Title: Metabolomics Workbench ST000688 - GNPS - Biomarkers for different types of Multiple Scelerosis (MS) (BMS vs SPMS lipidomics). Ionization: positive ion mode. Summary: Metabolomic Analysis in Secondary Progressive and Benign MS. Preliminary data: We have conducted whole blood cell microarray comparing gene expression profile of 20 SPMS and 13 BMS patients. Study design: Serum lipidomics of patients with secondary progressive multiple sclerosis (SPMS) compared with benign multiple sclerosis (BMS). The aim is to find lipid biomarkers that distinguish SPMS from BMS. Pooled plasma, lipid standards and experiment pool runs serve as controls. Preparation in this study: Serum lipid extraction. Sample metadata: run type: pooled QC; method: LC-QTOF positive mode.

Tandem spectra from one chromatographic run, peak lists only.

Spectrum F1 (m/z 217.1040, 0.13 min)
- VS >50%: 217.1026
- M 5-20%: 98.9745 157.0165
- W <5%: 173.0782 155.0674 74.9300 200.1207 172.9416 129.0782 71.9530 101.0624 54.9898 116.9897 128.0630 143.0874 56.9705 70.0725

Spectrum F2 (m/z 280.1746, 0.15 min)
- VS >50%: 149.0225 150.0259
- M 5-20%: 206.0887 121.0285
- W <5%: 122.0308 98.9752 205.0840 159.0309 160.0347 57.0719 93.0350

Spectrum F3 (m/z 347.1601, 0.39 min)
- VS >50%: 166.9498
- M 5-20%: 136.9399 150.9754 248.9527
- W <5%: 218.9412 264.9288 114.8929 270.8260 265.0346 272.8254 234.9146 167.9524 207.0136 249.0281 227.1183 315.1321 112.8958 249.0562

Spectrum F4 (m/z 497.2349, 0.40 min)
- VS >50%: 497.2360 136.9396 316.9204 218.9427
- S 20-50%: 234.9166 398.9232 300.9462
- M 5-20%: 332.8939 414.8981
- W <5%: 317.9227 399.9279 219.9448 202.9693 301.9485

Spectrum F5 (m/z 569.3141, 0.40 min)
- VS >50%: 307.0123 569.3193
- S 20-50%: 471.0195 136.9398 316.9195
- M 5-20%: 472.0276 112.8949 487.0974 193.9976 218.9424 308.0184 389.0134 471.9015 471.9561 306.9093 209.0247 294.8703 486.9920

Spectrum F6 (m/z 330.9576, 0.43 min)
- VS >50%: 166.9502
- S 20-50%: 287.0546 330.9565
- M 5-20%: 269.0441 225.0540 207.0436 150.9760 251.0343 136.9402 181.0643
- W <5%: 248.9542 243.0641 249.0271 124.0062 195.0437 213.0566 123.0913 183.0440

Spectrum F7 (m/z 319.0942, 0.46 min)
- VS >50%: 138.9381 319.0950 136.9396
- S 20-50%: 220.9411 236.9147
- M 5-20%: 218.9434 274.9098 94.9298
- W <5%: 233.0350 138.9967 160.8992 122.9248 220.9037 221.0348 234.9150 135.0794 176.8742 120.9678

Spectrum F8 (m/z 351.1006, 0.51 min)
- VS >50%: 351.0992
- M 5-20%: 268.9983 186.9931
- W <5%: 104.9907 112.8952 252.9190 160.8996 333.2015 235.0554 269.0814 291.1945 315.2302 305.2489 269.1156 333.1691 135.0792 291.1596 269.0184

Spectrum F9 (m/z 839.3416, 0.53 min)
- VS >50%: 453.1676
- S 20-50%: 425.1363
- M 5-20%: 839.3418

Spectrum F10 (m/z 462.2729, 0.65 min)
- VS >50%: 462.2766
- S 20-50%: 417.2178
- M 5-20%: 119.0852 120.0888 135.0806 416.2171
- W <5%: 136.0822 283.1467 137.0880 121.0931 445.1302 445.3058 445.3356 282.1416 445.2865 444.3132 107.0876 108.0911

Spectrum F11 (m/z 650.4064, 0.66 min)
- VS >50%: 650.4019 219.1734
- S 20-50%: 453.1675
- M 5-20%: 415.2124 119.0852 552.1392
- W <5%: 135.0852 454.1573

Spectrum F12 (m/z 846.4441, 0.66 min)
- VS >50%: 415.2118
- S 20-50%: 432.2383
- M 5-20%: 846.4424 119.0856 281.1382
- W <5%: 135.0802 295.1170 397.2002

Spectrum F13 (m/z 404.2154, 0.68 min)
- VS >50%: 387.1926 331.1302
- S 20-50%: 175.0146
- M 5-20%: 275.0671
- W <5%: 404.2174 231.0769 105.0694 121.0639 267.1218 227.0464 83.0492

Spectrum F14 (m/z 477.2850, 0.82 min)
- VS >50%: 477.2839
- M 5-20%: 393.0823 421.1143 337.0265 460.3648
- W <5%: 460.2113 119.0854 417.1950 416.2128 416.2386 134.9664 343.0578 433.2854 413.3441

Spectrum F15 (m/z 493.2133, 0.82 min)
- VS >50%: 493.2132 451.1651
- S 20-50%: 395.1030 331.1304 433.1571 387.1927
- M 5-20%: 377.0953 476.2978 475.3742 175.0140
- W <5%: 369.1803 457.3562 275.0669 439.3571 165.0327 295.2234 448.2127 433.2354

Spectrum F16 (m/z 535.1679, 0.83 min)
- VS >50%: 453.1678
- S 20-50%: 535.1642
- M 5-20%: 475.1489 437.1934
- W <5%: 475.2982 499.3763 467.1599 341.0740 401.0849 363.1680 493.1501 383.2954 517.3849 481.3694 88.1111 411.0905 409.1763 256.9638

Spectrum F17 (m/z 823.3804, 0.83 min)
- VS >50%: 437.1946
- S 20-50%: 823.3788
- M 5-20%: 409.1748
- W <5%: 455.1719 453.1663 454.1738

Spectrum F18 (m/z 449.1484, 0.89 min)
- VS >50%: 393.0877 449.1487 337.0239
- M 5-20%: 431.3538 413.3402 389.3425 260.9928 163.0148
- W <5%: 395.3319 403.3570 83.0501 147.1155 335.9432 141.0680 315.0979 389.2620 151.0112 291.2297

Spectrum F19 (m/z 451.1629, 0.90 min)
- VS >50%: 451.1630
- S 20-50%: 395.1029 331.1309
- M 5-20%: 433.1534 387.1926 377.0935 175.0148
- W <5%: 165.0305 339.0405 321.0280 275.0671 434.1834 313.1233 369.1813 147.0197 337.1182 231.0773 227.0480

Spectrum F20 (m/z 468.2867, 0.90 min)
- VS >50%: 451.1658 184.0731
- S 20-50%: 395.1018
- M 5-20%: 331.1310 100.1126 377.0920 433.1566 387.1917 451.3652
- W <5%: 239.1499 175.0155 432.3548 339.0385 427.1414 394.0954 414.3442 450.2993 275.0684

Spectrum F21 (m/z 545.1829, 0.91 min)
- VS >50%: 489.1216 545.1838
- M 5-20%: 425.1483
- W <5%: 88.1125 88.0754 383.1620

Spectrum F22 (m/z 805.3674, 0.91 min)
- VS >50%: 437.1947
- S 20-50%: 805.3745
- M 5-20%: 391.1708 407.1822
- W <5%: 471.1319 421.2029 745.3762 301.1382 421.1869 437.1456 435.1693

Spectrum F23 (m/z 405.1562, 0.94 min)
- VS >50%: 349.0967
- S 20-50%: 293.0341
- M 5-20%: 175.0152 388.1982 345.2368 337.1814
- W <5%: 55.0562 387.3290 360.9900 133.0640 131.0843 187.1117 119.0267 233.1194 361.2340 57.0728 53.0423 122.0690

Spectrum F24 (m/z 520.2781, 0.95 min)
- VS >50%: 503.2340
- S 20-50%: 438.1970
- M 5-20%: 88.1133 485.3279 184.0734 88.0756 502.3959 217.0980 460.1973 119.0881
- W <5%: 447.1568 185.0704 304.1425 460.1725 447.1732 417.2143 408.3172

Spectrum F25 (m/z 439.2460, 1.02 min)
- VS >50%: 119.0849 439.2474 261.1112
- S 20-50%: 133.0642
- M 5-20%: 403.3218 305.1778 305.1233 277.1096 111.0424 397.1957
- W <5%: 83.0485 115.0569 421.3288 393.3391 135.0833 129.0543 125.0930 421.3476

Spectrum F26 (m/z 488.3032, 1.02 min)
- VS >50%: 488.2996
- S 20-50%: 74.0977
- M 5-20%: 425.2334 119.0849 135.0807 133.0609 435.3456 383.1918 329.2101 417.3661 277.1143
- W <5%: 88.1130 249.1136 415.2091 337.1638 275.1619 233.1121 471.3621

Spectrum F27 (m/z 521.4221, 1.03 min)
- VS >50%: 521.4211
- M 5-20%: 504.2375 503.4123 347.2948 303.1691
- W <5%: 461.3034 448.1790 207.1737 88.0758

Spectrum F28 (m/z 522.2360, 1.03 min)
- VS >50%: 449.1502 505.2183 393.0873
- S 20-50%: 337.0211 265.1094
- M 5-20%: 385.1700 88.0770 105.0703 505.2565 504.4008 119.0487 260.9953
- W <5%: 88.1117 119.0835

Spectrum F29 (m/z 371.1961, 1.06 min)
- VS >50%: 315.1364 371.1998
- S 20-50%: 175.0152 59.0625 268.2627
- M 5-20%: 185.1320 129.0527 133.0666 111.0443 241.1779 354.2807 353.2162 231.0749 293.1750 221.1555
- W <5%: 321.2803 315.1578 147.0631

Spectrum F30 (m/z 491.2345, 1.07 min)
- VS >50%: 432.2215
- S 20-50%: 491.2359 473.3626 431.2254
- M 5-20%: 455.3577 437.3463 431.3553 413.3362 104.1054 427.3493 329.2483 135.1150 431.2054 419.3305 379.1644
- W <5%: 435.2334 403.3572 286.2425

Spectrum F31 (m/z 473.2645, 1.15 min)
- VS >50%: 473.2627
- S 20-50%: 59.0622
- W <5%: 455.3522 437.3412 471.7419 456.3746 438.3660

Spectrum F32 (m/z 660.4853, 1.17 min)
- VS >50%: 660.4932
- M 5-20%: 274.2764 599.1873 643.4651
- W <5%: 600.2968 262.0822 543.3209 262.9820 619.1511 600.2673 89.0612 133.0829

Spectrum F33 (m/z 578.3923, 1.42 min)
- VS >50%: 520.3387
- M 5-20%: 184.0726 578.3901 502.3301 451.1624
- W <5%: 518.3226 561.2766 104.1068 395.1027 459.2477

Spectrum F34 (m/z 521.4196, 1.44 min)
- VS >50%: 184.0728
- S 20-50%: 503.3329 185.0758 104.1068
- M 5-20%: 124.9992 105.1102
- W <5%: 86.0966 519.6693 338.2776 258.1094 444.2590 166.0619 503.4097 60.0821

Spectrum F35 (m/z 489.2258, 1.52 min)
- VS >50%: 489.2278
- S 20-50%: 105.0699
- M 5-20%: 119.0499 369.1651 383.1484
- W <5%: 471.4218 430.2393 293.1020 217.0861 209.1400 453.3613 369.1822 249.1089 81.0392 74.0989 429.0128 229.0876 111.0427

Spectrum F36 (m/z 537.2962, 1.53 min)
- VS >50%: 537.2997
- M 5-20%: 478.2267
- W <5%: 520.4158 477.2227 164.9532 502.3963 339.2468 184.0728 496.3458 104.1064 519.4144 404.2800 314.2706 443.3192 105.1092 104.1141

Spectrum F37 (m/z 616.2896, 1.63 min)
- VS >50%: 616.2893
- S 20-50%: 513.1907 534.2925
- M 5-20%: 518.3221 262.0808 556.2713 203.0076 475.2202 459.2450
- W <5%: 453.1852 500.2464 531.2006 304.0210 557.1685 433.2932 441.1656 453.1692 104.1089

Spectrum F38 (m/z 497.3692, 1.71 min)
- VS >50%: 184.0736 479.3327
- S 20-50%: 185.0764 104.1082
- M 5-20%: 125.0002 105.1113 314.2773 86.0980
- W <5%: 495.7477 420.2591 258.1104 166.0627 313.2744 60.0832 87.1009 259.1135

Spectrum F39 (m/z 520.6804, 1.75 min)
- VS >50%: 461.2537 184.0721
- S 20-50%: 104.1068 460.2498
- M 5-20%: 502.3280 124.9994 478.3251 313.2704 462.2579 315.2792
- W <5%: 86.0968 105.1097 518.3198 146.9812 484.3856 502.3930 485.2530 459.2455

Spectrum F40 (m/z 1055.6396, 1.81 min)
- VS >50%: 1055.6504
- M 5-20%: 560.3113 534.2953
- W <5%: 501.2403 544.3371 475.2194 533.3389 522.3585 545.3392 1052.2677 534.3377 104.1064 532.3333

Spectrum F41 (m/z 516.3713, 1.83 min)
- VS >50%: 516.3671
- S 20-50%: 457.2865
- M 5-20%: 327.2900 457.2335 499.3609
- W <5%: 119.0844 184.0734 499.3780 479.3375 460.1536 333.3073 499.3025 131.0079 100.1151 219.1746 460.1839 459.1581 203.1845

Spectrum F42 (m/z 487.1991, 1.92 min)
- VS >50%: 487.2004
- M 5-20%: 219.0533 353.1273
- W <5%: 443.3187 452.3945 157.0611 469.3990 367.1426 428.2782 184.0758

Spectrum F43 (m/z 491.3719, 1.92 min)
- VS >50%: 491.3725 435.1708
- S 20-50%: 229.0012
- M 5-20%: 183.0407 239.1607 211.1288 431.3517 165.0316 117.0088 379.1112
- W <5%: 303.2284 435.2303 403.3558 147.0191 379.1689 413.3368 275.1978 215.0835

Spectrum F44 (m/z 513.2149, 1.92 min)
- VS >50%: 457.1523
- S 20-50%: 513.2139
- W <5%: 496.4039 453.1428 393.1797 455.6815 184.0713 186.0760 250.9836 185.0770 432.3909 478.3940

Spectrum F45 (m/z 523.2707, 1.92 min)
- VS >50%: 184.0729
- S 20-50%: 505.3489 185.0756 104.1067
- M 5-20%: 124.9991 105.1101
- W <5%: 340.2918 86.0966 521.6764 258.1100 446.2756

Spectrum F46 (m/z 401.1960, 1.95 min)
- VS >50%: 401.1972
- M 5-20%: 341.1808
- W <5%: 341.0896 359.1821 85.0336 131.0832 281.1792 93.0718

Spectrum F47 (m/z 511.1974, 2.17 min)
- VS >50%: 511.1996 455.1366
- M 5-20%: 184.0729 493.3474
- W <5%: 185.0763 104.1070 473.1491 328.2900 105.1127 124.9998 453.6828

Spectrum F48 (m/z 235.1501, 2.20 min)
- VS >50%: 220.1246 235.1462 179.1052
- S 20-50%: 57.0726 205.0981
- M 5-20%: 219.1207 204.0897 123.0464 205.1079
- W <5%: 218.1145 192.1552

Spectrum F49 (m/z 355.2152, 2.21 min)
- VS >50%: 295.1939
- S 20-50%: 313.2043
- M 5-20%: 355.2185
- W <5%: 331.2145 337.3079

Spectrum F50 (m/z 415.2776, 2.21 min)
- VS >50%: 295.1940
- S 20-50%: 313.2049 415.2816
- M 5-20%: 355.2154 119.0846 355.2524 331.2164
- W <5%: 373.2280 373.2582 312.2046

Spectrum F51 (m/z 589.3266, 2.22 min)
- VS >50%: 589.3285
- S 20-50%: 59.0624
- W <5%: 531.2773 587.4482

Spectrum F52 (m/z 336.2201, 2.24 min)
- VS >50%: 295.1945
- S 20-50%: 313.2050
- M 5-20%: 331.2151
- W <5%: 319.2957 151.0948

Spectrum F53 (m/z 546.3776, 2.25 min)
- VS >50%: 487.2798
- S 20-50%: 341.3052 146.9813
- W <5%: 86.0971 544.5965 363.2863 285.2792

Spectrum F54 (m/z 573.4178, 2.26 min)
- VS >50%: 573.4170
- M 5-20%: 453.1830 555.4384 553.2512 513.3234 471.1945
- W <5%: 459.3444 537.4276 519.4153 513.2020 261.0401 217.0539 543.3492 532.1719 531.3355 513.2739 471.2279 457.3703

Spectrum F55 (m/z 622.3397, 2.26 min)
- VS >50%: 622.3389
- M 5-20%: 562.3203 506.2888 503.2515 184.0742 546.3508 447.2186
- W <5%: 620.3908 604.4644 477.2219 104.1083 459.2167 282.0439 162.9459 236.9821 323.2239 564.3333 562.2766

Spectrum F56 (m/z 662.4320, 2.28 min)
- VS >50%: 662.4407
- S 20-50%: 184.0730
- M 5-20%: 546.3495
- W <5%: 132.1367 487.2750 301.2106 602.2982 487.2955 580.4405 86.0974 541.2399 405.2302 185.0753 125.0015 645.5211 600.2910 149.0934 146.9848

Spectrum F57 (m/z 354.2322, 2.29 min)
- VS >50%: 295.1950 313.2087 354.2278
- S 20-50%: 336.3262
- M 5-20%: 95.0858 81.0745 337.2314 331.2147

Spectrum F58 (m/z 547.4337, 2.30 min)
- VS >50%: 488.2832
- S 20-50%: 342.3086 146.9812
- M 5-20%: 487.2793 341.3043
- W <5%: 147.9841 86.0971 545.5995 531.2757 184.0725

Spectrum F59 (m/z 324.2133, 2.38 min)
- VS >50%: 149.0223 279.1589
- S 20-50%: 205.0864
- W <5%: 196.0797 83.0857

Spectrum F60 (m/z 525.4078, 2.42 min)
- VS >50%: 184.0735 507.3652
- S 20-50%: 185.0765 104.1075
- M 5-20%: 125.0000 342.3090 105.1107 523.6907
- W <5%: 86.0971 258.1109 448.2907 341.3052 166.0619 259.1133 60.0825 87.0999

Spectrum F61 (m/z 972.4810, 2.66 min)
- VS >50%: 637.3071
- S 20-50%: 654.3334
- M 5-20%: 638.3107 581.2434 972.4852 655.3367
- W <5%: 525.1813 582.2477

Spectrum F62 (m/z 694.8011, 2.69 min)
- VS >50%: 637.3055 59.0625 581.2430
- S 20-50%: 694.8051
- M 5-20%: 579.5323 686.2889 638.3075 686.7915 665.2861 525.1832 656.7787 656.2816 393.0880
- W <5%: 635.2842 665.7884 582.2451 658.2606 337.0223

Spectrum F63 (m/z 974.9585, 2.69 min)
- VS >50%: 637.3065 659.2887 974.9616
- M 5-20%: 638.3104 654.3328 581.2429 660.2913
- W <5%: 655.3350 966.4521 966.9482 582.2480 639.3116 525.1837 640.3160

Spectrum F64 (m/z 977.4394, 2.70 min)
- VS >50%: 659.2888 977.4405
- M 5-20%: 660.2923
- W <5%: 659.7900

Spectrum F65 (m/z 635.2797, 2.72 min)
- VS >50%: 355.2148 553.2559
- S 20-50%: 373.2246 184.0738
- M 5-20%: 581.2411 579.2275 361.1564 337.2033 591.4553 305.0952

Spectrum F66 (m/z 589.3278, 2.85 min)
- VS >50%: 589.3290
- S 20-50%: 59.0625
- W <5%: 571.4337 426.3367 528.2032 119.0851 587.4662 531.2681

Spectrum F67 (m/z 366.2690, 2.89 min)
- VS >50%: 88.1127
- S 20-50%: 88.0762
- W <5%: 348.2554

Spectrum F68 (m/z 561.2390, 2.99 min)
- VS >50%: 561.2373
- M 5-20%: 543.4750
- W <5%: 502.3008 405.3691 399.3266 293.2576 321.2855 501.2948 195.1392 301.2176 525.4761 135.1173 184.0741 419.3970 81.0720 175.1482 173.1312

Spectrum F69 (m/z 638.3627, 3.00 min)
- VS >50%: 582.2451 638.3630
- S 20-50%: 581.2412 526.1792
- M 5-20%: 470.1212 337.0239 525.1821 394.0874 539.2598 100.1120 393.0824
- W <5%: 469.1145 636.2455 594.2579 585.3260 147.1183 338.0279 320.2003

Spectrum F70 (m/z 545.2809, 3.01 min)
- VS >50%: 435.1715
- S 20-50%: 545.2822 229.0036
- M 5-20%: 183.0404 295.2192 527.4900 265.1827 144.9451 485.3539
- W <5%: 379.1057 119.0836 273.1823 321.2339 507.2304 247.1623 417.1676 133.1043 527.4727

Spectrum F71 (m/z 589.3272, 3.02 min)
- VS >50%: 589.3309 59.0620
- W <5%: 119.0850 293.2043

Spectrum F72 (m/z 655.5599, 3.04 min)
- VS >50%: 638.3088
- S 20-50%: 582.2470 655.5632
- M 5-20%: 526.1858
- W <5%: 394.0927 581.2611 470.1171 59.0614 525.1808 595.3417 595.4210 338.0260 581.2329 638.3555 469.1158 393.0865 377.1325 620.3073

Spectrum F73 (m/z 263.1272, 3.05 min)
- VS >50%: 263.1277
- M 5-20%: 104.9928 85.0285 101.0072 69.0351 203.1139 119.0255 135.0808 129.0534 161.0678 91.0557
- W <5%: 100.9799 143.0542 190.0738 180.9838 135.1183 107.0812 105.0044

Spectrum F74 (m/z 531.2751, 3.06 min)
- VS >50%: 531.2755 119.0852
- M 5-20%: 133.0644 397.2028 411.1808 307.1181
- W <5%: 263.1268 235.1473 243.1006 117.0703 261.1141 237.1633 217.1216 91.0541 279.1248 157.1006 135.0788 199.1119
